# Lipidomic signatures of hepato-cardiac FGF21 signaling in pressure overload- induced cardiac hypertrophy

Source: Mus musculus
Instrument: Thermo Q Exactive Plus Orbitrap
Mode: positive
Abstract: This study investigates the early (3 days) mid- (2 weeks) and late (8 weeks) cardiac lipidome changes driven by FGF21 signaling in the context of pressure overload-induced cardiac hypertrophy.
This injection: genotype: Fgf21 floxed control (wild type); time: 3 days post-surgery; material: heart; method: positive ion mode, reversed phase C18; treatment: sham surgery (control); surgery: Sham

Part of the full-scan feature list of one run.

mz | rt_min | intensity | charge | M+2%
994.8779 | 16.46 | 1.8e6 | 1 | -
1063.9448 | 16.46 | 1.3e6 | 1 | -
1036.9254 | 16.46 | 1.3e6 | 1 | -
1074.9413 | 16.46 | 8.4e5 | 1 | -
1088.9569 | 16.46 | 7.0e5 | 1 | -
792.5527 | 16.46 | 1.2e5 | - | -
838.7858 | 16.49 | 1.2e6 | - | -
1056.8941 | 16.49 | 5.1e5 | 1 | -
1076.9562 | 16.53 | 1.0e6 | 1 | -
1090.9719 | 16.53 | 9.3e5 | 1 | -
981.8425 | 16.53 | 5.8e5 | - | -
537.5239 | 16.53 | 4.6e5 | - | -
1011.8332 | 16.53 | 4.3e5 | 1 | -
943.8270 | 16.53 | 4.0e5 | - | -
1102.9721 | 16.57 | 3.9e5 | - | -
344.2426 | 16.57 | 2.2e5 | - | -
993.8406 | 16.57 | 1.2e5 | - | -
962.8532 | 16.60 | 1.6e6 | 1 | -
1018.8785 | 16.60 | 9.3e5 | - | -
1044.8939 | 16.60 | 2.1e5 | - | -
1014.8813 | 16.60 | 2.1e5 | - | -
358.2224 | 16.60 | 8.9e4 | - | -
508.3482 | 16.60 | 8.7e4 | - | -
330.2642 | 16.60 | 8.3e4 | - | -
935.8032 | 16.64 | 1.3e6 | 1 | -
961.8186 | 16.64 | 1.2e6 | - | -
894.8484 | 16.64 | 1.1e6 | - | -
923.8834 | 16.64 | 6.8e5 | - | -
603.5347 | 16.64 | 5.9e5 | - | -
1001.9020 | 16.64 | 4.9e5 | - | -
318.1908 | 16.64 | 1.8e5 | - | -
987.8882 | 16.64 | 1.6e5 | - | -
352.3053 | 16.64 | 1.1e5 | - | -
736.5430 | 16.64 | 8.5e4 | - | -
1471.9601 | 16.64 | 7.9e4 | - | -
982.8548 | 16.67 | 1.6e6 | - | -
1052.9558 | 16.67 | 1.3e6 | 1 | -
1066.9713 | 16.67 | 1.0e6 | 1 | -
987.8336 | 16.67 | 4.6e5 | 1 | -
1103.9761 | 16.67 | 3.1e5 | - | -
1116.9883 | 16.67 | 2.4e5 | 1 | -
441.3615 | 16.67 | 8.9e4 | - | -
760.5858 | 16.67 | 8.7e4 | - | -
1048.9258 | 16.71 | 1.5e6 | - | -
1076.9571 | 16.71 | 1.0e6 | - | -
1090.9728 | 16.71 | 8.7e5 | 1 | -
1058.9096 | 16.71 | 3.1e5 | 1 | -
924.8385 | 16.71 | 1.1e5 | - | -
892.8326 | 16.74 | 1.4e6 | 1 | -
1050.9414 | 16.74 | 1.2e6 | 1 | -
1022.9100 | 16.74 | 1.0e6 | - | -
1064.9572 | 16.74 | 6.9e5 | - | -
866.8170 | 16.78 | 6.4e5 | - | -
1078.9716 | 16.78 | 4.9e5 | 1 | -
1104.9879 | 16.78 | 3.3e5 | 1 | -
652.6717 | 16.78 | 1.4e5 | - | -
638.6561 | 16.78 | 1.1e5 | - | -
990.8849 | 16.81 | 1.2e6 | 1 | -
914.8543 | 16.81 | 8.9e5 | 1 | -
1034.9459 | 16.81 | 3.2e5 | 1 | -
666.6875 | 16.81 | 8.8e4 | - | -
1048.9621 | 16.84 | 2.9e5 | - | -
619.6027 | 16.84 | 2.6e5 | - | -
948.8959 | 16.87 | 1.4e6 | 1 | -
933.8469 | 16.87 | 1.1e6 | 1 | -
990.9415 | 16.87 | 9.0e5 | 1 | -
963.8351 | 16.87 | 8.4e5 | 1 | 31
989.8505 | 16.87 | 6.9e5 | 1 | -
937.8196 | 16.87 | 6.1e5 | 1 | -
400.3419 | 16.87 | 8.2e4 | - | -
932.8446 | 16.90 | 7.2e5 | - | -
1060.9262 | 16.90 | 6.8e5 | 1 | -
922.8799 | 16.90 | 6.0e5 | - | -
992.8981 | 16.90 | 4.9e5 | 1 | -
1080.9876 | 16.90 | 3.3e5 | 1 | -
1095.0028 | 16.90 | 2.3e5 | 1 | -
1018.9135 | 16.90 | 1.5e5 | - | -
414.3212 | 16.90 | 9.4e4 | - | -
966.8847 | 16.92 | 1.5e6 | 1 | -
1008.9302 | 16.92 | 3.6e5 | - | -
1050.9774 | 16.92 | 2.7e5 | - | -
565.5669 | 16.92 | 7.1e4 | - | -
940.8697 | 16.94 | 1.2e6 | 1 | -
982.9157 | 16.94 | 3.4e5 | - | -
1024.9621 | 16.94 | 2.5e5 | - | -
1119.0052 | 16.94 | 2.4e5 | 1 | -
1107.0027 | 16.94 | 1.6e5 | - | -
1008.8955 | 16.96 | 1.7e6 | 1 | -
1078.9732 | 16.96 | 4.8e5 | 1 | -
858.8274 | 16.96 | 3.4e5 | - | -
998.9113 | 16.98 | 1.0e6 | 1 | -
1050.9424 | 16.98 | 5.1e5 | 1 | -
832.8120 | 16.98 | 3.8e5 | - | -
946.8801 | 16.99 | 1.9e6 | 1 | -
920.8645 | 16.99 | 7.9e5 | 1 | -
894.8489 | 16.99 | 3.4e5 | - | -
984.9320 | 16.99 | 2.2e5 | 1 | -
908.8429 | 16.99 | 1.1e5 | - | -
916.8698 | 17.02 | 1.7e6 | 1 | -
890.8540 | 17.02 | 1.0e6 | 1 | -
